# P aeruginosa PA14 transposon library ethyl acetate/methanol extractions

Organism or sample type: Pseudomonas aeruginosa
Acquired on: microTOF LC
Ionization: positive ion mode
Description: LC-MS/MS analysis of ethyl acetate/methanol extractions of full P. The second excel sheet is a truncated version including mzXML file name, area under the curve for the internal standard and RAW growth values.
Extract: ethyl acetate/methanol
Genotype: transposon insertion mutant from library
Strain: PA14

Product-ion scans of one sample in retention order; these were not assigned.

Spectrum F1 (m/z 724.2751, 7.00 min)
>15%: m/z 685.4362; 686.4424
<15%: m/z 383.1389; 439.2025; 495.2680; 496.2760; 497.2703; 551.3257; 552.3290; 607.3898; 608.3955; 663.4526; 667.1957; 683.2310; 684.2328; 685.2265; 686.2360; 687.4518

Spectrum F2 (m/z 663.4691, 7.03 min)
>15%: m/z 383.1425; 439.2044; 495.2673; 496.2692; 551.3305; 552.3337; 607.3928
<15%: m/z 147.1248; 251.0470; 327.0789; 363.1740; 384.1414; 440.2090; 441.2112; 497.2818; 553.3392; 608.3970; 609.4066

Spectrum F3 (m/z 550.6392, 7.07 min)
>15%: m/z 298.3481
<15%: m/z 134.0607; 156.8189; 277.1731; 296.3285; 297.3363; 298.2517; 299.3535; 411.3950; 525.9860; 534.4396; 547.4701; 547.7315; 548.3568; 548.6147

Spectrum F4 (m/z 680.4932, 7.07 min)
>15%: m/z 383.1405; 439.2038; 495.2668; 496.2661; 551.3248; 552.3284; 607.3941; 608.3833
<15%: m/z 101.1119; 321.3126; 333.7470; 342.1835; 440.2216; 594.8334; 609.3886; 663.4613; 664.4521; 665.4562

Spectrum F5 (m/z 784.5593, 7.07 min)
>15%: m/z 122.1000; 123.0943
<15%: m/z 118.1225; 181.9877; 246.7531; 255.8565; 431.3993; 495.2528; 496.2774; 551.3152; 607.3996; 608.3875; 663.4407

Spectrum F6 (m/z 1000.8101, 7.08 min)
>15%: m/z 495.2638; 496.2682; 551.3264; 552.3329; 607.3896; 608.3903; 663.4531; 664.4548
<15%: m/z 120.0561; 439.2032; 440.1972; 441.2112; 497.2769; 553.3383; 609.4045; 665.4595; 716.5721; 907.2457

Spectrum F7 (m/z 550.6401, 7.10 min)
>15%: m/z 296.3246; 298.3498; 299.3486; 362.9569
<15%: m/z 85.1052; 165.1721; 170.2151; 233.0317; 290.2696; 294.7937; 386.3953; 420.1797; 441.6789; 507.3828; 509.3084; 528.9124; 546.8575; 547.3793

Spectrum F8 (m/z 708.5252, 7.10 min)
>15%: m/z 376.3259; 383.1317; 439.1976; 495.2646; 496.2579; 551.3266; 552.3300; 607.3904; 608.3963; 663.4550; 664.4470; 665.4765
<15%: m/z 376.4619; 380.7530; 440.2067; 496.5442; 705.4628; 706.5088

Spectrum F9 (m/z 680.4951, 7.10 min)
>15%: m/z 383.1331; 439.2002; 495.2640; 496.2714; 551.3229; 552.3320; 607.3839; 608.3885; 663.4528
<15%: m/z 83.0888; 166.0908; 189.1677; 251.0563; 270.1817; 328.0914; 339.3458; 426.3428; 440.2164

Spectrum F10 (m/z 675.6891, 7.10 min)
>15%: m/z 303.3056; 304.3136; 321.3190; 338.3408; 339.3453
<15%: m/z 121.0917; 128.0988; 163.1468; 167.1439; 181.1885; 226.2226; 237.2245; 254.2454; 282.2786; 341.2754; 537.3951; 538.3798; 607.3802

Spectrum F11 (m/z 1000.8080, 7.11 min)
>15%: m/z 495.2629; 496.2692; 551.3262; 552.3248; 607.3922; 608.3941; 663.4533; 664.4553
<15%: m/z 340.2209; 340.4018; 439.2021; 440.2043; 498.2587; 584.9709; 609.3994; 665.4561; 824.3172; 903.7528

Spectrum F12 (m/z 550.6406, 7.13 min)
>15%: m/z 298.3467; 299.3467
<15%: m/z 165.1633; 202.0466; 274.1871; 296.3377; 300.3602; 304.8243; 311.2791; 326.3920; 354.2294; 400.4263; 548.5959; 548.7745

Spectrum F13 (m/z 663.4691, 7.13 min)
>15%: m/z 383.1407; 439.2048; 495.2633; 496.2673; 551.3284; 552.3330; 607.3868
<15%: m/z 147.1155; 251.0454; 311.3015; 327.0811; 363.1704; 384.1359; 440.2008; 497.2720; 608.3919; 609.3883; 663.4641

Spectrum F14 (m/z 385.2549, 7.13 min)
>15%: m/z 102.0113; 160.9937; 273.1217
<15%: m/z 104.0095; 118.9735; 126.0364; 162.0049; 162.9912; 224.9391; 231.0987; 232.1075; 249.0498; 265.1753; 274.1227; 275.1317; 279.2126

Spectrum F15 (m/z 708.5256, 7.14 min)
>15%: m/z 439.1994; 495.2631; 497.2792; 551.3324; 552.3252; 607.3939; 608.3921; 663.4578; 664.4622
<15%: m/z 219.0890; 328.0869; 376.3246; 377.3144; 383.1382; 537.3963; 539.3989; 583.8749; 637.3974

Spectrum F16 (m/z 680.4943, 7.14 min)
>15%: m/z 171.1304; 383.1406; 384.1421; 439.2068; 440.2077; 495.2641; 496.2667; 551.3295; 552.3315; 607.3890; 608.3989; 663.4534
<15%: m/z 314.2323; 328.0754; 497.2626; 601.5957; 610.3822; 664.4663

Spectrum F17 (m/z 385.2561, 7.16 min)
>15%: m/z 102.0109; 160.9956; 273.1202
<15%: m/z 77.0162; 84.9815; 101.9514; 103.0108; 118.9748; 126.0363; 155.1542; 161.9997; 162.9891; 231.1002; 237.1352; 274.1229; 275.1157; 382.2792; 383.2839

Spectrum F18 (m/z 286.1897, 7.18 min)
>15%: m/z 146.0582; 175.0673; 186.0536; 188.0750; 199.0587; 200.0762
<15%: m/z 147.0768; 159.0769; 176.0682; 187.0575; 198.0887; 201.0782; 202.0917; 214.0799; 258.2564; 284.3265

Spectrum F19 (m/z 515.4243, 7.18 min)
>15%: m/z 513.4119
<15%: m/z 143.0174; 172.1156; 252.1168; 276.1535; 319.7244; 373.2396; 400.3240; 429.3338; 460.2056; 468.3496; 473.0928; 496.4428; 512.9330; 515.4282

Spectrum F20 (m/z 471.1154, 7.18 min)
>15%: m/z 172.1153; 469.3871
<15%: m/z 116.0664; 174.1115; 182.9595; 208.0886; 286.0272; 346.7831; 387.3340; 393.1511

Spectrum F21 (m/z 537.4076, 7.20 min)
>15%: m/z 163.0321; 223.1327; 244.1750; 279.1657; 280.1531; 283.2741; 284.1545; 295.1864; 313.2532; 344.1411; 357.1380; 493.3232; 535.3898; 535.5859
<15%: m/z 260.1753; 354.1450

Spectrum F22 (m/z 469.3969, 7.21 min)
>15%: m/z 116.0543; 172.1130; 385.7924
<15%: m/z 134.1114; 260.1692; 286.0378; 311.3070; 427.3549; 466.3362; 467.3899

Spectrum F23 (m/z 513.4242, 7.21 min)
>15%: m/z 168.0178; 172.1155; 175.9497; 183.0715; 189.1581; 246.1510; 256.1709; 258.1538; 262.1736; 267.2028; 268.0266; 286.1888; 300.9526; 338.2779; 368.3423; 471.0984; 496.4852; 511.4008

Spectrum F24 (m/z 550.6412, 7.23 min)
>15%: m/z 298.3477; 299.3458
<15%: m/z 81.0675; 296.3345; 297.3409; 300.3563; 364.7432; 401.6647; 408.3991; 465.2655; 507.3671; 547.3387; 547.8708; 548.3824; 548.5152

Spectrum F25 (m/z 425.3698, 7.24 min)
>15%: m/z 407.2965; 423.3244
<15%: m/z 160.0755; 174.1538; 239.1125; 274.1135; 290.0082; 308.0155; 309.2696; 387.2593; 392.2712; 421.0745; 422.2324

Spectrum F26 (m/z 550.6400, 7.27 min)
>15%: m/z 298.3494
<15%: m/z 89.0603; 159.0694; 269.2185; 270.1920; 277.1723; 296.3349; 297.3269; 299.3502; 333.1176; 351.0466; 357.8987; 435.2856; 454.6862; 465.4865; 523.3566; 548.3292; 548.6132

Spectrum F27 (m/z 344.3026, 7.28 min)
>15%: m/z 328.2653; 329.2700
<15%: m/z 123.1129; 188.0734; 230.1548; 231.1575; 244.1640; 259.2005; 262.2159; 273.1862; 302.9030; 304.7028; 313.2284; 314.2608; 341.2870; 342.2419

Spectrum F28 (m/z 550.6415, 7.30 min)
>15%: m/z 298.3509; 299.3543
<15%: m/z 85.0992; 163.1628; 196.7994; 239.1619; 242.9520; 265.1964; 296.3329; 297.3154; 300.3454; 371.1867; 373.9548; 393.6955; 548.6360

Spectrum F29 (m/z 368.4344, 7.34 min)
>15%: m/z 93.0744; 284.2978; 285.2987; 366.3526

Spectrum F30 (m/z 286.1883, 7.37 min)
>15%: m/z 162.0542; 175.0604; 183.0896; 184.0828; 186.0561; 187.0631; 188.0795; 200.0861; 201.0791; 202.0859; 230.1316; 270.1818; 284.2956
<15%: m/z 146.0545; 174.0583; 189.0759

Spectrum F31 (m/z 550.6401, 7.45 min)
>15%: m/z 85.0991; 197.1391; 268.1834; 286.1783; 296.3244; 298.3477; 299.3506; 421.2242; 441.2286; 497.2711; 537.3433; 548.6183

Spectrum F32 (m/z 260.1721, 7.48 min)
>15%: m/z 146.0609; 147.0676; 175.0607; 188.0724; 260.1700
<15%: m/z 189.0789; 258.1432; 258.2764

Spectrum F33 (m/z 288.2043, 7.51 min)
>15%: m/z 119.0657; 146.0622; 147.0613; 175.0685; 186.0565; 187.0625; 188.0673; 199.0946; 200.0671; 201.0759; 214.0863; 273.0587; 286.1798
<15%: m/z 242.0978

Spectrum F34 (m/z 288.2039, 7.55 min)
>15%: m/z 147.0743; 175.0659; 176.0688; 184.0827; 186.0540; 202.0899; 286.1832
<15%: m/z 133.0512; 174.0576; 188.0681; 189.0754; 197.0860; 214.0968; 272.1969; 286.3410

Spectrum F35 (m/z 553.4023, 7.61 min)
>15%: m/z 298.3497; 313.1800; 550.6274; 551.6319
<15%: m/z 263.1951; 268.1629; 286.2003; 299.3502; 313.3408; 314.1825; 315.1776; 316.1905; 522.3793; 529.1019; 550.1527; 550.4765; 551.1364; 551.3990

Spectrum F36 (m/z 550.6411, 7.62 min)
>15%: m/z 298.3469; 313.1812
<15%: m/z 85.1051; 176.0601; 223.0887; 263.2010; 268.1629; 296.3367; 299.3474; 300.3565; 312.1685; 314.2004; 507.3818; 508.3729; 547.3757; 548.3278; 548.6130

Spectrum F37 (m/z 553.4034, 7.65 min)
>15%: m/z 298.3441; 313.1806; 550.6269; 551.6288
<15%: m/z 146.0579; 175.0628; 263.1931; 272.1952; 296.3478; 297.3252; 299.3522; 314.1838; 315.1765; 316.1777; 486.4239; 508.0258; 548.8503; 551.3557

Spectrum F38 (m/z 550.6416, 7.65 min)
>15%: m/z 298.3506; 313.1843
<15%: m/z 97.1011; 236.1248; 267.1815; 296.3220; 299.3532; 314.1800; 349.3508; 373.8053; 433.1978; 474.3819; 507.4083; 547.6080; 547.8074; 548.5844

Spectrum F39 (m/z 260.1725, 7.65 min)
>15%: m/z 175.0627; 188.0731
<15%: m/z 90.1094; 130.0604; 146.0656; 147.0733; 160.0829; 162.0486; 172.0734; 173.0866; 176.0678; 186.0533; 217.0835; 243.1001

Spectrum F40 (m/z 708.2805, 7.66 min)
>15%: m/z 333.0536; 651.1992; 667.2311; 668.2368; 669.2295
<15%: m/z 299.0272; 315.0220; 317.0412; 361.0619; 383.0771; 415.1028; 433.1188; 461.0587; 515.1475; 652.2057; 653.1880; 669.7567; 670.2297

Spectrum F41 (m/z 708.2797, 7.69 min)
>15%: m/z 651.2033; 667.2321; 668.2306; 669.2271
<15%: m/z 279.1265; 301.0183; 317.0312; 333.0591; 383.0943; 385.0724; 433.1229; 463.0444; 597.1310; 605.1948; 613.1741; 652.2142; 653.2034; 670.2303

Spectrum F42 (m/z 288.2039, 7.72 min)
>15%: m/z 175.0658; 176.0719; 186.0542; 187.0560; 188.0745; 189.0707; 200.0764; 202.0919; 212.1169; 286.1814
<15%: m/z 146.0584; 147.0692; 162.0573; 171.0638; 174.0528; 191.1095; 203.0808; 214.0801

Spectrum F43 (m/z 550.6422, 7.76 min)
>15%: m/z 298.3463; 418.8206
<15%: m/z 166.1395; 288.1765; 296.3267; 299.2965; 316.7115; 483.4216; 508.4042; 545.6341

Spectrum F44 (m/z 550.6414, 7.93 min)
>15%: m/z 298.3395; 311.1446; 418.8603; 513.6174; 548.6167
<15%: m/z 270.1811; 297.3155; 300.3430; 357.1389; 481.2666; 509.3856

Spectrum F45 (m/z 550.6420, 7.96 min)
>15%: m/z 109.1018; 198.0892; 286.2328; 298.3499; 299.3509; 461.3014; 481.2810; 548.3591

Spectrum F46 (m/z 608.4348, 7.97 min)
>15%: m/z 150.1229; 466.8073; 470.3808; 476.3298; 568.4548; 571.5287; 596.3712; 604.9423; 605.4677; 606.4217

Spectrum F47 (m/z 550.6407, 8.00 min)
>15%: m/z 296.3396; 298.3491; 299.3524; 525.5187; 539.8466
<15%: m/z 286.1693; 297.9657; 454.8101; 481.2551

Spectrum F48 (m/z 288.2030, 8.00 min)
>15%: m/z 132.0390; 146.0621; 147.0701; 159.0619; 175.0606; 176.0694; 184.0746; 186.0562; 187.0527; 188.0740; 189.0806; 190.0986; 200.0686; 217.1512; 270.1825; 285.3289; 286.1836
<15%: m/z 182.0652

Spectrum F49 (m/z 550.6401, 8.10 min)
>15%: m/z 298.3507
<15%: m/z 178.1644; 299.3695; 336.2083; 443.7047; 481.2685; 487.4968; 547.3654; 548.7330

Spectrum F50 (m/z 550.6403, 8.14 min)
>15%: m/z 226.1168; 298.3482; 299.3488; 300.3567; 509.3796; 548.6169

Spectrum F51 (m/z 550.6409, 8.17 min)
>15%: m/z 288.9137; 297.3490; 298.3442; 299.3669; 479.4375; 547.4619

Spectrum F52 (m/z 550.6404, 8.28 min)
>15%: m/z 297.3253; 298.3445; 299.3399; 548.6144

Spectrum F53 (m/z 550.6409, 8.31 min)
>15%: m/z 139.9162; 236.2439; 296.3388; 298.3529; 299.3575; 313.1723; 344.1310; 436.0576; 485.3032; 519.3112

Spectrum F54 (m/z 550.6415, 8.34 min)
>15%: m/z 298.3543; 358.4314; 508.3764; 548.8342

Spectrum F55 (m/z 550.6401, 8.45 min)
>15%: m/z 296.3279; 298.3474
<15%: m/z 191.1806; 225.0546; 226.0310; 240.0998; 287.1398; 299.3476; 313.1836; 314.3352; 511.4254; 523.2841; 548.4211

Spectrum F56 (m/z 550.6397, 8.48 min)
>15%: m/z 298.3447; 299.3596
<15%: m/z 127.1413; 191.1895; 274.1461; 284.3387; 295.2756; 296.3280; 297.3273; 340.0875; 449.6989; 512.3918; 518.7307; 524.1157; 531.5400; 532.3632; 547.4529; 548.6215

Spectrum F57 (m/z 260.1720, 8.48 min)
>15%: m/z 147.0677; 175.0620; 176.0686; 188.0699
<15%: m/z 119.0663; 122.0686; 146.0743; 186.0566; 187.0610; 189.0802; 190.0806; 204.1093; 245.1234; 246.9129; 258.1685

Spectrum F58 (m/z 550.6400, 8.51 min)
>15%: m/z 298.3471; 299.3493; 300.3457; 536.0303
<15%: m/z 177.1699; 244.1658; 297.9425; 429.2822; 508.3589; 548.5275; 548.6344
